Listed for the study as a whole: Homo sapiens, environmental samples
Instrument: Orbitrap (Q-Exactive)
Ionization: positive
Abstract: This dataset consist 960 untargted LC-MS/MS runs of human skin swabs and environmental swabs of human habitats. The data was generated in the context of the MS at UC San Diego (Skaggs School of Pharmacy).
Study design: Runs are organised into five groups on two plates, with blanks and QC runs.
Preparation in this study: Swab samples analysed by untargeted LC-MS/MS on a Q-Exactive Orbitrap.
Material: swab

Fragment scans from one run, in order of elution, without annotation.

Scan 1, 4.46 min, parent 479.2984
mass/charge,Abund
81.0705,100
83.0860,68
89.0603,87
95.0860,77
99.0442,73
107.0860,110
109.1015,78
123.0418,108
125.0962,136
135.0806,72
137.0595,67
189.1131,67
245.1376,79
479.3011,999

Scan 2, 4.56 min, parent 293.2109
mass/charge,Abund
81.0705,866
93.0704,651
95.0497,559
95.0859,974
107.0859,999
109.1014,666
121.1013,814
123.0805,626
125.0963,809
133.1012,565
149.0962,684
151.1117,724
177.1638,819
275.2050,815

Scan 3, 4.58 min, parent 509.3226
mass/charge,Abund
81.0705,82
83.0862,75
87.0453,67
89.0601,113
93.0705,72
95.0497,63
95.0860,76
99.0445,77
107.0858,120
109.0649,70
125.0962,105
133.0858,69
365.2410,89
509.3214,999

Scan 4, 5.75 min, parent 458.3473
mass/charge,Abund
85.1018,197
89.0602,747
93.0704,119
95.0860,118
121.0650,617
133.0860,532
165.0909,353
209.1171,150
247.2055,115
291.2310,151
315.1799,669
316.1834,138
441.3200,183
458.3533,999

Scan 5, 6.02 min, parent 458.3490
mass/charge,Abund
85.1018,303
89.0602,999
121.0650,734
133.0860,707
165.0910,489
177.1121,130
209.1176,216
247.2050,174
291.2315,206
315.1799,999
316.1835,226
403.2023,174
441.3215,254
458.3532,779

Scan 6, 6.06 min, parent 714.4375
mass/charge,Abund
85.0766,12
87.0446,18
89.0602,41
110.0718,12
112.0870,15
117.0913,14
133.0860,23
589.4284,999
590.3417,12
590.4317,382
591.4340,49
633.4548,127
634.4579,102
635.4604,26

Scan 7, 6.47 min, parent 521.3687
mass/charge,Abund
85.1023,44
117.0921,33
251.0505,91
307.1093,112
308.1179,57
363.1707,146
364.1742,113
397.3287,77
419.2413,74
420.2446,50
441.2990,45
441.3548,999
442.3583,340
443.3675,32

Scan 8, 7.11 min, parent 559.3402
mass/charge,Abund
95.0504,54
127.0230,68
128.9231,81
149.0981,46
188.9780,30
204.9542,109
222.9647,659
223.9668,68
261.0202,42
278.9995,48
279.0272,999
280.0297,146
281.0284,79
335.0895,221

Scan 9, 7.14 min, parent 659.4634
mass/charge,Abund
87.0454,14
101.0606,9
115.0767,17
117.0925,39
133.0873,10
175.1341,12
214.0986,9
312.1591,9
352.2916,8
389.2569,8
419.2552,68
491.2866,32
597.7090,8
659.4645,999

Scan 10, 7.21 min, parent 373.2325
mass/charge,Abund
89.0609,35
90.9771,593
160.1536,40
242.7638,35
313.1220,34
327.1926,51
327.2270,999
328.2358,172
373.2365,297

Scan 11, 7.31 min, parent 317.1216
mass/charge,Abund
80.9485,142
82.9461,38
90.9781,80
113.0607,22
115.1519,17
149.0616,21
201.9449,17
271.0023,21
317.1208,999

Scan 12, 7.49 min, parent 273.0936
mass/charge,Abund
109.0769,33
110.0726,58
112.0881,52
123.0928,27
124.0883,30
134.0724,27
137.0831,31
148.0878,32
150.1045,92
151.0986,31
165.0088,128
174.0112,83
233.0771,38
273.0940,999

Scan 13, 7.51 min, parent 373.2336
mass/charge,Abund
90.9772,760
91.9814,46
197.2238,32
327.1917,59
327.2268,999
328.2308,325
373.2345,315

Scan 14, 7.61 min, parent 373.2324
mass/charge,Abund
90.9771,798
117.9260,26
123.0932,26
139.8958,31
161.0224,36
327.1925,78
327.2265,999
328.2302,248
373.2354,291

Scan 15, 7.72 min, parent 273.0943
mass/charge,Abund
80.9485,114
95.0616,27
109.0772,23
110.0726,35
112.0880,30
122.0722,29
150.1027,104
165.0104,57
174.0112,67
176.0090,71
189.1162,28
232.0719,25
233.0786,56
273.0942,999

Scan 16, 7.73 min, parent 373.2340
mass/charge,Abund
80.9449,27
80.9491,175
88.0767,22
90.9771,844
145.1218,29
158.9662,45
204.8196,23
209.7784,25
306.0701,26
327.2266,999
328.2299,209
373.2354,295

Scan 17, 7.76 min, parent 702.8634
mass/charge,Abund
90.9771,379
158.9641,457
159.9673,13
226.9514,999
227.9550,38
294.9385,68
362.9260,193
363.9294,14
430.9135,60

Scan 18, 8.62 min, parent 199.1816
mass/charge,Abund
88.9691,173
100.0761,263
125.9627,131
128.9509,999
131.9744,163
135.9454,390
140.0471,244
146.9613,709
153.9562,207
155.9749,223
158.9612,445
177.9563,243
194.9437,292
199.1810,337

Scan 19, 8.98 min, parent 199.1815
mass/charge,Abund
88.9690,160
100.0763,221
125.0040,130
128.9509,999
135.9452,372
140.0470,220
146.9613,638
153.9559,237
155.9747,234
158.9611,360
176.9733,119
177.9565,160
194.9436,373
199.1809,288
